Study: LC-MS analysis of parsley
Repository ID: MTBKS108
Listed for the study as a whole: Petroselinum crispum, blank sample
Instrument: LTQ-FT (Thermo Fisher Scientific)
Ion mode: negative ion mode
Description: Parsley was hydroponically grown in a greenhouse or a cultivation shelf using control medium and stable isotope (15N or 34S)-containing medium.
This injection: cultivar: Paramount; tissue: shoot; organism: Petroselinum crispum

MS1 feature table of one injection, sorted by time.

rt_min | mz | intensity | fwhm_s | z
56.60 | 1394.345 | 6.8e5 | 30 | 2
56.60 | 836.202 | 4.9e5 | 30 | 2
56.60 | 614.180 | 1.3e5 | 18 | -
56.64 | 557.143 | 2.5e5 | 35 | -
56.64 | 557.147 | 1.4e5 | 35 | -
56.79 | 1187.401 | 2.1e5 | 16 | 1
56.86 | 1029.270 | 3.4e5 | 19 | 1
56.97 | 471.129 | 1.0e6 | 18 | 1
57.05 | 831.235 | 4.8e5 | 15 | 1
57.20 | 1189.269 | 2.1e5 | 17 | 1
57.73 | 615.172 | 1.7e5 | 25 | 1
57.95 | 471.129 | 3.3e6 | 20 | 1
57.95 | 943.266 | 7.3e5 | 16 | 1
58.17 | 577.229 | 2.3e5 | 15 | 1
58.24 | 733.197 | 8.2e5 | 18 | 1
58.24 | 689.208 | 1.9e5 | 18 | 1
58.32 | 661.286 | 9.3e5 | 16 | 1
58.66 | 615.171 | 5.0e5 | 23 | 1
58.66 | 663.229 | 1.4e5 | 14 | 1
59.19 | 643.277 | 2.9e5 | 16 | 1
59.32 | 557.129 | 1.7e6 | 29 | 1
59.32 | 513.140 | 4.1e5 | 27 | 1
59.80 | 1115.267 | 2.2e5 | 69 | 1
60.25 | 643.276 | 4.6e6 | 19 | 1
60.25 | 1287.564 | 2.9e5 | 12 | 1
61.41 | 855.385 | 3.1e5 | 15 | 1
61.87 | 329.233 | 1.7e5 | 29 | 1
65.10 | 693.332 | 1.3e6 | 18 | 1
65.31 | 557.130 | 1.8e5 | 10 | 1
65.35 | 641.261 | 2.1e5 | 18 | 1
68.76 | 695.348 | 1.3e5 | 15 | 1
71.61 | 721.364 | 3.6e6 | 20 | 1
71.61 | 675.359 | 3.2e5 | 15 | 1
72.80 | 531.280 | 4.2e6 | 21 | 1
72.80 | 485.276 | 1.7e5 | 18 | 1
72.80 | 1017.566 | 1.4e5 | 16 | 1
72.91 | 737.353 | 2.2e5 | 14 | 1
72.99 | 721.364 | 2.9e5 | 18 | 1
73.10 | 503.150 | 7.7e5 | 21 | 1
73.14 | 251.071 | 2.6e6 | 18 | 1
73.26 | 251.071 | 1.9e6 | 12 | -
73.91 | 531.281 | 1.7e5 | 20 | 1
75.03 | 474.262 | 1.5e5 | 17 | 1
75.43 | 727.238 | 9.7e5 | 18 | 1
75.86 | 723.379 | 9.2e5 | 18 | 1
76.94 | 505.280 | 1.5e5 | 28 | 1
77.41 | 533.296 | 5.6e5 | 18 | 1
78.20 | 562.314 | 2.2e5 | 23 | 1
78.53 | 476.277 | 8.3e5 | 20 | 1
79.00 | 699.379 | 2.3e6 | 20 | 1
79.00 | 653.375 | 2.0e5 | 20 | 1
79.91 | 476.277 | 1.0e6 | 21 | 1
80.50 | 559.312 | 8.9e5 | 21 | 1
80.85 | 699.379 | 3.3e5 | 21 | 1
81.80 | 709.228 | 1.5e5 | 18 | 1
82.48 | 431.243 | 1.4e6 | 24 | 1
82.48 | 863.494 | 1.6e5 | 19 | 1
82.88 | 564.330 | 9.5e5 | 27 | 1
83.29 | 431.243 | 3.2e5 | 27 | 1
84.10 | 741.405 | 1.5e5 | 18 | 1
84.27 | 452.278 | 8.7e5 | 25 | 1
84.69 | 564.330 | 1.7e6 | 35 | 1
84.73 | 1083.664 | 1.4e5 | 25 | 1
85.64 | 561.327 | 2.3e5 | 21 | 1
93.39 | 540.330 | 6.5e5 | 70 | -
93.52 | 541.334 | 1.5e5 | 70 | 1
93.90 | 513.306 | 3.6e5 | 21 | 1
94.46 | 679.405 | 5.3e5 | 36 | 1
94.59 | 725.411 | 5.9e5 | 37 | 1
95.22 | 737.410 | 2.6e5 | 19 | 1
95.44 | 585.306 | 1.4e5 | 18 | 1
98.87 | 919.519 | 7.7e5 | 23 | 1
98.96 | 515.322 | 1.7e5 | 20 | 1
99.47 | 821.470 | 1.4e5 | 19 | 1
100.36 | 753.443 | 1.7e5 | 20 | 1
100.61 | 271.228 | 1.9e5 | 15 | 1
100.69 | 544.966 | 3.3e5 | 34 | 1
101.22 | 807.489 | 6.1e5 | 12 | 1
101.75 | 725.463 | 1.7e5 | 24 | 1
101.92 | 807.489 | 4.0e5 | 15 | 1
101.96 | 491.322 | 2.7e5 | 12 | 1
101.96 | 481.294 | 1.6e5 | 12 | 1
102.11 | 563.322 | 2.1e5 | 12 | 1
102.39 | 847.500 | 3.1e5 | 26 | 1
102.43 | 605.240 | 1.9e5 | 12 | 1
102.59 | 453.271 | 1.6e5 | 194 | 1
103.46 | 807.490 | 1.8e5 | 29 | 1
103.92 | 945.625 | 1.4e5 | 14 | 2
104.36 | 953.547 | 2.6e6 | 31 | 1
104.36 | 970.538 | 1.4e5 | 26 | 1
104.44 | 943.519 | 2.9e5 | 34 | 1
104.95 | 763.463 | 4.6e5 | 10 | 1
105.19 | 605.151 | 2.4e5 | 12 | 1
105.19 | 635.161 | 1.8e5 | 12 | 1
